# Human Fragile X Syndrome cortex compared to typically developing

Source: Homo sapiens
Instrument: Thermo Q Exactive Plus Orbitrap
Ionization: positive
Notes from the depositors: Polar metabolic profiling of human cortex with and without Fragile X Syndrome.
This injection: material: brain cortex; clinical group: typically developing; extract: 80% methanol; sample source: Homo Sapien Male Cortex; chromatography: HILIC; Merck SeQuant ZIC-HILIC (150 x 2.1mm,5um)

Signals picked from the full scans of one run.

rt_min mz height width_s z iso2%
11.85 719.349 1.6e5 12 - -
11.87 933.996 2.5e5 23 - -
11.87 691.011 2.3e5 6 - -
11.90 712.793 2.5e5 7 - -
11.90 712.825 1.1e5 18 - -
11.90 220.925 8.0e4 32 - -
11.92 696.146 2.5e5 13 - -
11.92 674.390 1.3e5 10 - -
11.92 115.081 1.3e5 19 - -
11.92 744.329 9.7e4 12 - -
11.95 799.127 1.5e5 6 - -
11.97 674.484 1.2e5 16 - -
11.97 714.809 1.2e5 10 - -
12.00 884.576 1.6e5 26 - -
12.00 704.971 1.3e5 17 - -
12.02 933.885 1.9e5 13 - -
12.02 659.747 1.6e5 23 - -
12.02 252.134 1.5e5 20 - -
12.02 142.948 1.4e5 61 - -
12.02 884.523 1.1e5 16 - -
12.04 735.658 2.2e5 10 - -
12.04 250.038 9.4e4 19 - -
12.04 116.107 8.7e4 38 - -
12.04 161.980 7.2e4 18 - -
12.04 779.516 6.8e4 18 - -
12.07 884.785 1.6e5 16 - -
12.07 124.041 1.0e5 47 - -
12.07 163.054 9.4e4 42 - -
12.09 157.170 5.8e5 81 - -
12.09 203.007 1.7e5 61 - -
12.09 107.071 6.4e4 18 - -
12.12 651.128 2.1e5 20 - -
12.12 884.734 1.5e5 12 - -
12.12 670.891 1.4e5 10 - -
12.12 769.332 1.3e5 31 - -
12.12 690.980 1.0e5 19 - -
12.12 712.543 6.7e4 9 - -
12.12 148.060 6.4e4 18 - -
12.12 179.991 6.4e4 20 - -
12.14 659.901 1.9e5 20 - -
12.14 651.727 1.2e5 12 - -
12.14 760.110 1.0e5 28 - -
12.14 190.107 9.3e4 76 - -
12.14 991.239 8.4e4 16 - -
12.17 487.213 1.9e5 19 - -
12.17 250.051 1.4e5 62 - -
12.17 933.552 1.2e5 20 - -
12.17 786.254 1.1e5 26 - -
12.17 183.186 8.1e4 20 - -
12.17 172.116 7.3e4 18 - -
12.17 94.066 6.9e4 13 - -
12.17 241.154 6.6e4 16 - -
12.19 201.972 5.6e4 7 - -
12.19 118.123 5.2e4 9 - -
12.21 128.954 1.2e5 39 - -
12.21 768.969 1.1e5 10 - -
12.21 705.556 8.4e4 12 - -
12.21 83.015 7.6e4 25 - -
12.24 146.980 1.5e5 33 - -
12.24 152.071 9.8e4 38 - -
12.24 115.070 9.6e4 39 - -
12.24 133.105 7.1e4 20 - -
12.26 234.077 2.5e5 99 - -
12.26 714.892 1.1e5 12 - -
12.26 176.961 7.5e4 10 - -
12.26 171.138 7.4e4 31 - -
12.26 103.956 6.0e4 10 - -
12.29 712.668 1.8e5 12 - -
12.29 769.424 1.5e5 12 - -
12.29 714.475 1.1e5 32 - -
12.31 988.819 3.2e5 7 - -
12.31 325.160 1.1e5 17 - -
12.31 278.207 6.3e4 20 - -
12.34 659.824 2.0e5 35 - -
12.34 988.408 1.8e5 9 - -
12.34 814.440 1.3e5 12 - -
12.34 179.126 5.7e4 16 - -
12.36 172.169 6.7e4 18 - -
12.38 691.041 1.3e5 16 - -
12.38 712.574 1.2e5 10 - -
12.38 651.282 1.1e5 26 - -
12.38 800.570 9.0e4 16 - -
12.38 171.100 7.2e4 23 - -
12.41 988.643 3.5e5 17 - -
12.41 884.840 2.5e5 14 - -
12.41 769.150 1.7e5 60 - -
12.41 209.075 1.3e5 12 - -
12.41 120.089 1.0e5 32 - -
12.41 267.059 8.9e4 13 - -
12.43 650.897 3.0e5 10 - -
12.43 884.733 2.2e5 7 - -
12.43 130.080 1.7e5 26 - -
12.43 185.069 1.3e5 29 - -
12.43 884.629 1.0e5 16 - -
12.43 275.207 9.9e4 25 - -
12.46 147.106 3.4e5 7 - -
12.46 651.128 3.1e5 23 - -
12.46 988.936 1.1e5 33 - -
12.46 188.176 8.8e4 39 - -
12.48 247.184 3.0e5 23 - -
12.48 651.051 2.7e5 13 - -
12.48 659.670 2.2e5 23 - -
12.48 884.574 1.9e5 26 - -
12.48 254.147 8.0e4 12 - -
12.48 144.138 6.8e4 29 - -
12.50 705.390 3.3e5 16 - -
12.50 650.975 2.4e5 16 - -
12.50 650.820 1.9e5 10 - -
12.50 769.059 1.5e5 17 - -
12.50 714.976 1.3e5 30 - -
12.50 413.164 1.2e5 22 - -
12.50 283.169 1.1e5 23 - -
12.50 98.097 9.7e4 47 - -
12.50 284.961 7.7e4 29 - -
12.53 210.109 3.2e5 35 - -
12.53 705.137 3.2e5 14 - -
12.53 130.081 3.1e5 22 - -
12.53 101.108 2.1e5 23 - -
12.53 214.155 1.9e5 20 - -
12.53 147.121 1.7e5 19 - -
12.53 691.011 1.3e5 16 - -
12.53 147.102 1.2e5 13 - -
12.53 130.093 1.2e5 19 - -
12.53 293.218 1.1e5 22 - -
12.53 760.147 9.8e4 12 - -
12.53 118.065 8.8e4 84 - -
12.53 184.181 8.0e4 36 - -
12.55 705.221 3.7e5 6 - -
12.55 714.809 2.9e5 14 - -
12.55 714.642 2.9e5 43 - -
12.55 705.305 2.7e5 13 - -
12.55 714.725 2.3e5 20 - -
12.55 705.557 1.8e5 17 - -
12.55 258.061 1.4e5 16 - -
12.55 173.128 1.2e5 23 - -
12.55 215.139 1.2e5 13 - -
12.55 214.099 1.2e5 35 - -
12.55 226.086 1.0e5 30 - -
12.55 200.139 9.8e4 17 - -
12.58 218.186 5.0e5 42 - -
12.58 705.055 4.4e5 22 - -
12.58 315.187 3.4e5 25 - -
12.58 988.584 2.7e5 30 - -
12.58 769.241 2.6e5 16 - -
12.58 286.055 2.3e5 16 - -
12.58 276.071 2.1e5 19 - -
12.58 468.182 1.9e5 16 - -
12.58 884.787 1.7e5 14 - -
12.58 366.040 1.7e5 20 - -
12.60 112.076 3.1e5 23 - -
12.60 651.206 2.2e5 22 - -
12.60 359.204 1.5e5 26 - -
12.60 194.045 1.4e5 19 - -
12.60 117.102 9.3e4 17 - -
12.60 212.084 8.4e4 29 - -
12.63 304.066 5.6e5 19 - -
12.63 82.066 1.5e5 20 - -
12.63 130.106 1.4e5 23 - -
12.63 147.124 9.8e4 14 - -
12.63 213.094 6.9e4 14 - -
12.65 147.118 3.4e5 25 - -
12.65 367.134 2.9e5 22 - -
12.65 130.090 2.5e5 20 - -
12.65 204.171 2.4e5 36 - -
12.65 167.082 2.3e5 35 - -
12.65 360.032 2.0e5 19 - -
12.65 704.971 1.5e5 61 2 -
12.65 84.083 1.3e5 20 - -
12.65 115.070 1.2e5 23 - -
12.65 490.151 1.0e5 9 - -
12.67 735.527 2.6e5 14 - -
12.67 988.760 2.1e5 56 - -
12.67 94.066 1.8e5 45 - -
12.67 337.169 1.2e5 28 - -
12.67 212.055 1.1e5 14 - -
12.70 147.119 4.3e5 23 - -
12.70 933.829 3.8e5 10 - -
12.70 714.557 2.2e5 7 3 -
12.70 84.084 1.5e5 17 - -
12.70 988.936 1.4e5 10 - -
12.70 714.474 1.3e5 19 - -
12.70 670.688 1.3e5 12 - -
12.70 212.106 1.3e5 29 - -
12.70 89.060 9.4e4 58 - -
12.70 776.030 8.7e4 10 - -
12.70 172.170 7.0e4 17 - -
12.72 933.718 2.8e5 39 - -
12.72 933.939 1.9e5 10 - -
12.75 191.077 4.8e5 35 - -
12.75 80.050 8.7e4 38 - -
12.75 188.176 7.8e4 29 - -
12.77 659.902 1.6e5 10 - -
12.77 786.218 1.3e5 13 - -
12.77 271.143 9.7e4 46 - -
12.77 89.071 6.0e4 9 - -
12.79 303.214 1.4e5 28 - -
12.79 193.134 6.6e4 10 - -
12.82 209.075 1.3e5 23 - -
12.82 267.059 9.3e4 13 - -
12.84 933.884 2.4e5 29 - -
12.84 988.877 1.7e5 17 - -
12.84 124.041 9.2e4 19 - -
12.84 144.138 8.8e4 16 - -
12.84 251.160 8.3e4 9 - -
12.87 144.982 7.7e5 6 - -
12.87 215.154 7.0e5 13 - -
12.87 185.111 6.8e5 23 - -
12.87 146.980 3.2e5 7 - -
12.87 183.186 1.4e5 25 - -
12.87 179.126 8.5e4 17 - -
12.87 156.158 8.3e4 10 - -
12.87 128.107 7.1e4 7 - -
12.87 107.071 6.6e4 6 - -
12.89 933.662 2.9e5 14 - -
12.89 142.948 9.5e4 9 - -
12.89 111.044 8.0e4 12 - -
12.92 670.864 1.1e5 9 - -
12.92 163.054 1.1e5 30 - -
12.92 203.006 7.6e4 9 - -
12.94 714.977 9.0e4 14 - -
12.94 428.275 8.9e4 14 - -
12.94 114.128 8.3e4 10 - -
12.96 175.111 7.4e5 10 - -
12.96 988.525 3.0e5 64 - -
12.96 175.107 2.9e5 30 - -
12.96 933.550 2.4e5 12 - -
12.96 884.839 2.3e5 25 - -
12.99 933.773 3.3e5 14 - -
12.99 213.160 6.6e4 19 - -
13.01 884.892 1.6e5 32 - -
13.01 269.211 9.9e4 76 - -
13.01 241.155 8.7e4 14 - -
13.01 125.071 7.6e4 13 - -
13.01 148.097 6.7e4 16 - -
13.04 988.467 2.4e5 17 - -
13.08 144.982 4.7e5 6 - -
13.08 175.134 2.3e5 9 - -
13.08 393.194 1.4e5 20 - -
13.08 604.548 1.2e5 16 - -
13.08 199.169 8.5e4 20 - -
13.11 70.066 3.2e5 14 - -
13.11 114.103 3.2e5 29 - -
13.11 988.701 2.6e5 16 - -
13.11 175.101 1.8e5 20 - -
13.11 184.181 1.1e5 61 - -
13.11 161.096 8.0e4 23 - -
13.13 884.627 4.1e5 9 - -
13.13 884.945 1.9e5 6 - -
13.13 124.087 1.2e5 56 - -
13.13 219.070 9.6e4 33 - -
13.16 119.086 8.0e5 346 - -
13.16 179.090 3.0e5 26 - -
13.16 131.129 1.3e5 27 - -
13.18 840.548 2.5e5 12 - -
13.18 213.075 2.4e5 29 - -
13.18 840.497 1.0e5 19 - -
13.20 157.108 4.6e5 29 - -
13.20 175.104 3.1e5 13 - -
13.20 988.819 2.8e5 29 - -
13.20 371.199 2.7e5 20 - -
13.20 387.210 2.6e5 29 - -
13.20 884.576 2.0e5 9 - -
13.20 98.060 1.0e5 23 - -
13.23 70.066 3.5e5 25 - -
13.23 112.087 3.3e5 30 - -
13.23 393.181 1.3e5 23 - -
13.23 180.074 1.0e5 25 - -
13.23 934.108 9.6e4 13 - -
13.25 260.171 5.2e5 27 - -
13.25 175.131 3.0e5 20 - -
13.25 292.198 2.9e5 23 - -
13.25 714.557 1.5e5 16 - -
13.25 523.342 1.3e5 14 - -
13.25 235.057 9.3e4 29 - -
13.28 238.115 2.8e5 32 - -
13.28 175.096 2.0e5 20 - -
13.28 988.405 1.9e5 14 - -
13.28 651.206 1.8e5 17 - -
13.28 177.126 1.7e5 29 - -
13.28 252.163 1.6e5 27 - -
13.28 988.878 1.4e5 16 - -
13.28 933.552 1.3e5 29 - -
13.30 175.143 2.3e5 33 - -
13.30 714.641 1.9e5 13 - -
13.30 714.725 1.7e5 12 - -
13.30 198.104 1.1e5 26 - -
13.32 837.873 1.6e5 9 - -
13.35 122.076 4.4e5 26 - -
13.37 219.083 3.7e5 35 - -
13.37 884.787 2.7e5 9 - -
13.37 705.389 1.2e5 16 - -
13.37 188.176 6.6e4 7 - -
13.40 295.065 6.1e4 10 - -
13.42 314.269 5.2e4 35 - -
13.49 193.122 6.1e4 13 - -
13.54 988.996 1.0e5 13 - -
13.57 158.083 1.1e5 16 - -
13.59 988.465 1.3e5 13 - -
13.61 988.758 1.5e5 13 - -
13.64 933.607 1.7e5 23 - -
13.66 164.128 5.3e4 93 - -
13.69 933.997 1.0e5 7 - -
13.71 189.135 2.7e5 22 - -
13.71 705.222 1.3e5 15 - -
13.71 884.787 9.9e4 42 - -
13.74 188.176 5.8e4 26 - -
13.74 118.091 5.2e4 53 - -
13.76 169.134 4.6e4 28 - -
13.78 124.076 4.5e4 15 - -
13.78 297.242 4.3e4 13 - -
13.81 884.683 1.1e5 12 - -
13.81 988.819 1.1e5 20 - -
13.81 988.938 8.9e4 12 - -
13.83 650.899 8.1e4 18 - -
13.83 81.070 5.4e4 42 - -
13.83 177.958 5.0e4 29 - -
13.86 305.218 1.8e5 55 - -
13.86 203.007 1.4e5 139 - -
13.88 988.407 1.2e5 22 - -
13.88 127.087 6.0e4 77 - -
13.88 652.347 4.7e4 10 - -
13.91 748.423 9.9e4 15 - -
13.93 161.980 5.9e4 120 - -
13.95 932.888 7.3e4 13 - -
13.95 101.116 5.2e4 29 - -
13.95 219.174 4.6e4 23 - -
13.95 134.118 4.5e4 16 - -
13.98 761.383 5.6e4 9 - -
13.98 112.095 5.5e4 22 - -
14.00 149.060 6.5e4 44 - -
14.00 160.170 4.6e4 23 - -
14.00 79.022 3.5e4 10 - -
14.03 988.644 1.6e5 25 - -
14.03 130.123 4.3e4 18 - -
14.03 97.065 3.7e4 9 - -
14.05 150.058 5.8e4 48 - -
14.05 148.060 4.2e4 34 - -
14.05 152.107 3.8e4 9 - -
14.08 255.232 4.2e4 7 - -
14.12 884.630 1.1e5 34 - -
14.12 705.389 6.5e4 16 - -
14.15 210.197 4.0e4 15 - -
14.17 884.733 7.8e4 16 - -
14.20 988.524 1.4e5 20 - -
14.20 213.094 4.5e4 25 - -
14.22 933.940 7.6e4 34 - -
14.22 252.170 7.6e4 51 - -
14.22 297.242 4.3e4 22 - -
14.22 202.217 4.2e4 13 - -
14.25 988.761 1.2e5 15 - -
14.25 139.075 3.6e4 12 - -
14.27 933.774 1.4e5 7 - -
14.27 177.958 5.8e4 31 - -
14.27 106.087 4.2e4 18 - -
14.30 119.086 7.9e5 12 - -
14.30 215.154 6.7e5 6 1 -
14.30 243.185 8.3e4 18 - -
14.32 155.982 5.0e4 23 - -
14.34 182.165 5.5e4 38 - -
14.34 122.027 4.1e4 18 - -
14.34 188.176 3.8e4 19 - -
14.37 118.091 5.7e4 50 - -
14.37 118.083 4.8e4 15 - -
14.37 172.097 4.4e4 34 - -
14.39 839.747 8.0e4 12 - -
14.39 156.050 4.8e4 15 - -
14.39 219.174 4.4e4 10 - -
14.39 140.011 4.3e4 23 - -
14.39 130.123 4.1e4 15 - -
14.42 933.550 1.6e5 13 - -
14.42 154.086 4.1e4 10 - -
14.42 837.793 3.8e4 15 - -
14.44 933.997 1.3e5 28 - -
14.47 988.700 1.4e5 25 - -
14.49 119.086 7.3e5 18 - -
14.49 85.077 7.8e4 140 - -
14.49 99.092 6.4e4 115 - -
14.49 169.134 5.5e4 42 - -
14.49 159.075 4.5e4 16 - -
14.49 86.006 3.7e4 9 - -
14.51 125.020 4.1e4 19 - -
14.54 705.139 5.4e4 15 - -
14.59 253.216 4.7e4 15 - -
14.66 112.095 6.0e4 29 - -
14.66 251.200 5.3e4 113 - -
14.66 101.108 4.5e4 18 - -
14.68 988.465 1.5e5 16 - -
14.68 988.878 7.3e4 9 - -
14.68 187.096 3.9e4 16 - -
14.71 219.174 3.9e4 15 - -
14.73 749.923 5.3e4 10 - -
14.76 243.185 6.1e4 25 - -
14.76 212.164 3.8e4 15 - -
14.76 166.046 3.8e4 16 - -
14.78 186.114 5.0e4 22 - -
14.78 212.105 5.0e4 12 - -
14.78 210.197 4.5e4 25 - -
14.78 805.720 4.1e4 18 - -
14.83 119.086 7.9e5 20 - -
14.83 159.075 5.8e4 32 - -
